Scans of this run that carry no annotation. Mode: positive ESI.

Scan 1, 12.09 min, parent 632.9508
631.395 33
612.421 24
606.395 29
583.391 21
554.370 32
548.360 37
547.368 25
525.352 59
505.335 22
496.833 25
496.331 35
467.312 45
461.287 33
448.297 24
447.291 41
438.286 52
409.266 23
402.251 25
389.249 23
380.744 24
380.248 44
374.228 26
331.212 23
226.953 100
158.966 35
117.095 34

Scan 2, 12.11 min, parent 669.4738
667.692 15
667.442 36
667.199 27
666.954 47
666.704 51
666.454 100
666.205 68
665.949 48
634.425 13
620.410 14
555.358 15
533.345 17
519.331 18
490.309 16
482.310 16
475.305 20
453.288 16
446.285 15
439.282 20
438.285 15
424.279 13
417.260 13
388.246 15
226.952 24
158.967 23
157.123 13
133.089 14
117.095 14

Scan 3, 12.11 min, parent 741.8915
740.243 36
738.505 30
737.499 78
679.457 73
621.416 55
583.389 37
563.373 59
554.873 27
554.370 46
525.851 35
525.349 58
505.333 58
496.830 36
496.329 78
467.808 40
467.308 100
447.293 74
438.789 47
438.287 83
409.769 31
409.266 80
389.250 42
380.243 58
233.177 25
186.126 27
175.135 42
157.106 29
117.094 47

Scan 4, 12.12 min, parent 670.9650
669.431 100
621.415 37
598.394 45
592.375 39
591.384 42
562.361 49
555.368 44
540.353 50
526.341 39
525.345 41
511.330 52
504.318 41
497.310 52
490.314 39
482.315 43
475.303 42
460.302 46
453.297 42
447.294 39
446.287 50
439.277 40
417.259 50
410.252 43
409.261 43
380.245 50
359.225 38
133.089 39
117.095 40

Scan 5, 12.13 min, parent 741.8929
740.243 28
738.504 32
737.500 71
679.457 62
621.417 46
583.390 38
563.375 51
554.873 30
554.370 52
525.852 39
525.351 62
505.332 61
496.831 44
496.329 71
467.811 51
467.309 100
447.292 72
438.790 49
438.286 95
409.768 34
409.265 77
389.250 60
380.245 60
351.226 31
233.176 28
186.125 30
175.135 44
117.094 53

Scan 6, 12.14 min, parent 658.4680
656.943 42
656.694 45
656.434 83
656.188 94
655.936 100
620.915 33
591.383 35
584.884 33
569.376 37
563.378 35
540.361 38
525.351 39
518.333 33
511.337 36
504.328 47
496.326 59
482.315 48
475.307 33
467.307 37
460.296 35
453.290 38
417.265 42
395.255 44
389.248 38
388.245 38
226.954 45
158.965 35
117.094 37

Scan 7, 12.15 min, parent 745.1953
738.506 33
737.501 71
680.465 26
679.462 61
621.419 63
583.393 34
563.377 54
554.875 31
554.375 60
525.855 39
525.352 67
505.336 61
496.834 41
496.331 91
467.813 58
467.311 100
447.294 78
438.791 46
438.291 98
409.771 38
409.268 77
389.252 59
380.249 54
371.243 26
313.201 26
186.128 32
175.136 38
117.095 48

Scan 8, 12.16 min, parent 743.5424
740.500 36
740.246 37
737.504 88
679.463 80
621.419 69
583.396 39
563.378 72
554.876 33
554.375 52
525.853 38
525.351 76
505.336 80
496.833 54
496.331 92
467.812 48
467.311 100
447.294 85
438.791 42
438.290 95
409.268 71
389.254 70
380.247 72
371.244 37
233.178 41
186.128 41
175.136 49
157.107 34
117.095 65

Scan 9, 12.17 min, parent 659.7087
656.700 72
656.445 86
656.194 57
623.405 49
563.375 54
540.355 57
525.347 73
519.335 48
518.348 51
511.334 56
505.336 49
504.329 56
497.321 54
496.334 55
489.325 56
468.301 58
467.316 71
453.297 57
447.296 49
446.286 73
439.288 52
438.288 68
424.276 100
409.269 54
388.247 54
226.953 50
175.136 63
117.094 52

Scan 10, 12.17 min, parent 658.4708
656.690 53
656.442 97
656.190 100
655.935 100
623.406 52
620.422 49
554.367 70
540.354 96
512.333 57
511.334 77
505.337 62
497.326 56
496.330 71
489.329 58
468.302 72
467.308 61
453.300 72
446.290 67
438.290 65
417.264 70
410.261 51
402.262 51
388.241 57
380.252 49
226.953 76
175.136 53
133.089 55
117.093 64

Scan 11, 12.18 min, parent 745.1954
738.505 30
737.502 72
679.461 61
621.418 55
583.394 38
563.377 54
554.874 26
554.372 46
525.855 36
525.352 67
505.334 58
496.833 45
496.331 79
467.812 48
467.311 91
447.293 68
438.790 43
438.289 100
409.770 32
409.268 76
389.252 55
380.247 54
351.227 34
233.176 26
186.127 30
175.136 40
157.124 26
117.095 46

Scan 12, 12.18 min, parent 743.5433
738.507 31
737.503 91
680.462 37
679.460 78
621.418 72
583.393 41
563.376 69
554.372 51
525.853 39
525.352 76
505.334 70
496.833 51
496.331 91
467.813 51
467.309 96
447.293 77
438.791 43
438.290 100
409.770 34
409.268 78
389.251 66
380.247 59
313.199 30
233.177 31
186.128 44
175.136 52
157.125 37
117.095 62

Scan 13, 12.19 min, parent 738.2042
679.462 71
621.418 68
583.394 32
563.376 67
554.372 48
525.853 35
525.352 66
505.336 82
496.832 36
496.331 76
467.812 39
467.310 93
447.293 84
438.790 33
438.290 100
409.269 78
389.251 61
380.247 62
371.242 27
313.201 26
233.177 41
186.127 40
175.136 70
157.124 28
157.108 28
117.095 72
115.080 28
99.084 33

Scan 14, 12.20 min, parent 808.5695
795.542 71
759.854 50
737.500 88
679.463 46
591.388 49
563.372 50
562.375 60
533.347 51
525.353 61
505.330 62
504.830 51
504.326 73
496.333 68
475.810 49
475.309 59
467.311 78
447.293 50
446.285 67
417.263 73
409.269 52
389.251 50
233.178 51
186.127 49
175.135 79
157.125 67
117.094 100
115.079 44
99.084 68

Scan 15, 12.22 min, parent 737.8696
679.458 65
621.420 68
583.392 29
563.377 70
554.370 44
525.854 28
525.349 57
505.334 68
496.330 80
467.812 38
467.310 100
447.293 84
438.791 36
438.289 78
409.267 69
389.252 64
380.247 60
351.227 24
331.209 24
313.201 24
233.177 48
186.127 41
175.136 77
157.126 34
157.108 27
117.095 92
115.078 26
108.090 25

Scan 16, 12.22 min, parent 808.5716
795.544 63
759.855 69
753.496 56
737.500 65
621.418 61
563.377 74
562.876 52
562.370 51
533.346 91
505.335 82
504.330 56
496.335 56
475.308 100
467.308 60
447.291 58
446.286 84
438.289 63
417.266 71
409.266 52
405.245 48
388.245 67
380.248 61
359.222 48
233.177 57
175.135 49
157.125 84
117.095 93
99.085 60

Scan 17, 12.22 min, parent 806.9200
795.541 47
759.858 46
759.520 43
753.502 36
737.503 41
679.458 58
637.413 37
620.414 35
591.391 51
563.371 37
562.366 46
533.348 54
525.349 35
505.332 52
504.327 53
496.328 49
475.305 61
467.312 44
446.288 58
438.288 63
417.267 49
409.267 39
388.243 43
233.176 38
186.127 38
175.135 74
157.125 51
117.095 100

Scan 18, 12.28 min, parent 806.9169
759.859 34
759.527 35
753.495 33
621.408 35
579.368 38
563.373 55
562.376 44
533.344 33
525.349 37
505.335 39
496.330 40
482.315 34
475.307 51
463.292 38
446.288 37
438.790 34
438.292 53
409.264 63
405.243 36
389.257 42
380.249 52
233.175 35
226.954 47
186.128 43
175.135 66
157.126 66
117.095 100
115.078 41

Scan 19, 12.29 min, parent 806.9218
795.528 54
759.866 54
737.500 63
679.461 64
620.411 49
591.391 43
579.360 44
562.371 79
533.352 47
505.335 86
504.333 43
489.329 45
475.312 51
467.312 51
447.292 68
446.285 56
417.257 50
409.272 49
359.229 58
347.202 43
331.217 49
226.955 64
175.137 87
157.127 53
117.096 65
115.078 55
99.084 100
87.048 45

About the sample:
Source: Mus musculus
Instrument: impact
Sample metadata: time: day 14 post-infection; latitude and longitude as deposited: 32.84 N, 117.26 W; treatment: uninfected control; material: feces; infection phase: post; health: healthy; method: LC-MS C18 positive ESI, maXis Impact; extract: 50% methanol
Keywords: Chagas, fecal, Trypanosoma cruzi
